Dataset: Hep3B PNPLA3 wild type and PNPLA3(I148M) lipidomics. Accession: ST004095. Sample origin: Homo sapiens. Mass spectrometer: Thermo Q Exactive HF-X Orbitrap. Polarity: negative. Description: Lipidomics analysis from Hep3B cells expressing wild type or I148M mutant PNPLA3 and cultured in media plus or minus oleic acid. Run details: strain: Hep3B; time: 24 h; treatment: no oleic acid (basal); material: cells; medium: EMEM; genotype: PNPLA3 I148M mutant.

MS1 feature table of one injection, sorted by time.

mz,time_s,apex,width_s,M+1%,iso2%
904.5308,820,1.9e5,9,54,25
898.5148,820,1.5e5,8,40,-
859.6213,820,1.4e5,15,-,-
966.5010,820,7.6e4,7,-,-
762.3857,820,6.8e4,6,-,-
882.5423,820,6.6e4,10,54,-
774.8013,820,6.5e4,7,-,-
1464.8936,820,6.5e4,7,115,56
852.5179,820,6.0e4,6,-,-
768.1628,820,5.5e4,7,56,-
359.0709,820,4.1e4,46,-,-
949.5530,820,4.0e4,20,-,-
831.5574,820,3.7e4,11,-,-
845.6585,820,3.4e4,17,-,-
1542.1468,821,7.2e4,8,108,-
528.4698,821,5.4e4,7,-,-
840.6146,821,4.2e4,28,-,-
1016.5351,821,3.7e4,23,-,-
581.1384,821,3.7e4,37,-,-
972.5188,822,8.3e4,10,44,-
214.5082,822,6.8e4,17,-,-
860.4971,822,6.4e4,7,-,-
1004.6906,822,5.9e4,6,-,-
1034.4875,822,4.4e4,6,-,-
1500.1025,822,4.0e4,6,99,-
202.9391,822,3.4e4,38,-,-
409.3113,822,3.4e4,29,-,-
885.6330,823,8.1e4,13,-,-
760.5795,823,5.6e4,14,-,-
867.5173,823,4.3e4,11,-,-
784.5866,823,4.2e4,18,-,-
986.5654,823,4.1e4,22,-,-
967.5044,823,4.1e4,6,-,-
892.5312,823,3.8e4,36,-,-
1084.5227,823,3.5e4,10,-,-
356.1441,824,3.9e4,39,-,-
902.5549,824,3.4e4,9,-,-
887.5835,825,2.1e5,23,42,23
829.5803,825,1.5e5,31,-,-
948.5502,825,7.3e4,17,-,-
808.5756,825,7.1e4,5,-,-
1022.5536,825,4.9e4,24,-,-
980.5830,825,4.9e4,21,-,-
486.9969,825,4.6e4,66,-,-
312.1722,825,4.6e4,13,-,-
1060.5700,825,3.4e4,22,-,-
950.6090,826,9.5e4,22,56,-
894.6239,826,8.9e4,30,61,-
992.5827,826,8.1e4,21,60,-
1261.8149,826,4.4e4,7,-,-
426.4038,826,3.4e4,23,-,-
903.6002,826,1.2e5,7,51,-
1367.8404,826,1.2e5,7,79,41
876.5771,827,4.1e4,8,-,-
1181.7606,828,5.1e4,6,-,-
818.5337,829,2.5e5,7,47,-
288.9364,829,5.6e4,36,-,-
1133.7037,829,4.1e4,13,-,-
744.5963,829,4.1e4,33,-,-
838.5975,830,2.0e5,19,53,-
886.5199,830,1.0e5,6,45,-
880.5026,830,5.4e4,7,-,-
870.5487,830,3.7e4,17,-,-
1399.8663,831,6.8e4,6,75,-
1180.7573,831,5.9e4,7,-,-
954.5073,831,4.6e4,12,49,-
723.4959,831,4.5e4,54,-,-
1316.2966,831,4.4e4,9,-,-
1480.8888,831,4.4e4,6,-,-
948.4905,831,3.5e4,7,-,-
662.5348,832,8.1e4,6,51,-
1014.7108,832,7.3e4,7,59,-
888.6251,832,6.8e4,8,72,-
916.5304,832,4.9e4,8,-,-
594.5470,833,1.7e5,6,30,-
848.5427,833,1.7e5,9,60,-
1438.8792,833,1.2e5,7,106,37
910.5135,833,3.9e4,4,-,-
1218.7329,834,6.4e4,8,78,34
1317.2953,834,5.0e4,9,76,-
223.0282,834,3.8e4,14,-,-
1104.7421,834,3.7e4,8,-,-
564.5360,835,2.5e5,7,32,-
868.6062,835,2.4e5,16,49,-
600.5131,835,2.3e5,7,42,35
777.5629,835,2.2e5,15,-,-
627.5319,835,2.0e5,6,51,9
724.5209,835,5.6e4,6,64,-
1247.3082,835,5.0e4,9,108,-
888.6773,835,3.4e4,7,-,-
764.5808,837,2.1e5,24,50,-
864.6143,837,8.6e4,27,57,-
250.9645,838,4.3e4,62,-,-
870.6223,839,1.3e5,36,-,-
520.9101,839,4.1e4,19,-,-
372.9016,839,3.5e4,29,-,-
636.5580,839,3.5e4,13,-,-
271.0160,840,1.7e5,27,-,-
300.0965,840,1.1e5,39,-,-
316.9478,840,8.6e4,33,-,-
720.5904,840,3.6e4,20,-,-
314.1123,841,4.0e4,35,-,-
329.0326,842,1.8e5,56,-,-
228.9055,842,1.5e5,16,-,-
1235.7992,842,1.4e5,6,63,27
212.9105,842,1.1e5,26,-,-
232.9863,842,9.8e4,27,-,-
378.9185,842,7.3e4,32,-,-
1341.8257,842,6.1e4,12,106,38
348.9540,842,3.7e4,20,-,-
384.9353,843,1.6e5,21,-,-
222.8779,843,1.1e5,20,-,-
692.5452,843,6.2e4,6,44,-
219.8783,843,6.0e4,37,-,-
446.9057,843,5.8e4,24,-,-
216.8792,843,5.7e4,32,-,-
514.8931,843,4.4e4,27,-,-
1044.8565,843,4.4e4,30,-,-
1017.8377,843,4.2e4,15,-,-
452.9228,843,3.9e4,29,-,-
868.6529,843,3.8e4,7,-,-
220.8771,844,6.8e4,23,-,-
929.6141,844,6.7e4,6,61,-
862.6069,844,5.5e4,7,57,-
792.6076,844,4.7e4,17,-,-
624.5578,844,4.7e4,7,-,-
1159.7195,845,1.2e5,11,50,20
988.6942,845,8.2e4,6,59,-
204.9399,845,4.9e4,32,-,-
224.8799,845,4.2e4,26,-,-
430.0691,845,4.0e4,29,-,-
230.9314,845,3.5e4,34,-,-
299.9190,846,1.5e5,65,-,-
719.5863,846,6.9e4,36,-,-
904.6176,846,3.6e4,7,-,-
726.5455,846,1.2e5,7,45,-
1126.7474,846,6.9e4,6,58,-
1066.5204,846,4.7e4,7,-,-
992.5170,846,4.6e4,9,75,-
1060.5031,846,4.6e4,7,-,-
242.9945,846,4.3e4,21,-,-
714.5442,846,4.3e4,14,-,-
212.9645,846,4.3e4,18,-,-
753.5773,847,1.5e5,14,61,-
930.5463,847,1.5e5,9,64,23
685.5897,847,1.5e5,16,49,16
662.5734,847,1.2e5,6,39,-
998.5334,847,8.0e4,7,59,-
264.9344,847,7.6e4,56,-,-
924.5302,847,7.3e4,8,63,-
908.5568,847,4.3e4,8,-,-
595.3258,847,3.7e4,15,-,-
748.6168,847,3.7e4,37,-,-
859.5836,848,1.8e5,17,49,22
730.5668,848,9.4e4,7,43,-
236.9299,848,6.8e4,54,-,-
657.4749,848,6.5e4,31,49,-
733.6071,848,4.6e4,8,-,-
1045.8606,848,3.7e4,23,-,-
815.6028,849,1.9e5,16,47,-
407.1688,849,6.8e4,32,34,-
1034.4873,849,5.5e4,6,42,-
294.9518,849,4.8e4,25,-,-
699.4965,849,3.9e4,37,58,-
891.5968,850,2.8e5,7,51,19
742.6316,850,6.7e4,23,-,-
853.5285,850,5.2e4,7,-,-
762.3860,850,4.0e4,5,-,-
1102.4743,850,3.7e4,6,-,-
904.5307,851,2.3e5,7,50,-
1095.8530,851,1.9e5,20,-,-
972.5182,851,1.2e5,6,51,-
898.5147,851,1.2e5,7,62,-
763.6045,851,9.6e4,33,-,-
966.5005,851,6.7e4,7,61,-
882.5433,851,5.7e4,7,70,-
852.5195,851,5.6e4,6,-,-
772.5699,851,5.0e4,6,-,-
1040.5047,851,4.6e4,9,82,-
1097.8604,851,4.4e4,18,-,-
1538.1178,851,3.9e4,5,-,-
275.0764,851,3.8e4,37,-,-
1075.8845,851,3.8e4,18,81,-
865.5806,852,2.1e5,7,-,-
1465.8348,852,7.9e4,6,85,-
778.6370,852,7.6e4,45,46,-
1232.7474,852,3.5e4,5,-,-
1351.8446,853,7.9e4,7,91,35
737.5809,853,5.8e4,54,-,-
1024.6615,853,5.3e4,9,-,-
234.9292,853,5.0e4,30,-,-
932.6389,853,4.5e4,15,94,-
221.8785,853,4.3e4,29,-,-
750.5366,854,5.3e4,6,-,-
840.6137,855,1.8e5,16,49,23
673.4818,855,1.3e5,174,46,-
626.5288,855,6.3e4,4,-,-
653.5484,855,6.2e4,4,-,-
239.0923,855,4.7e4,18,-,-
627.5325,855,4.2e4,4,-,-
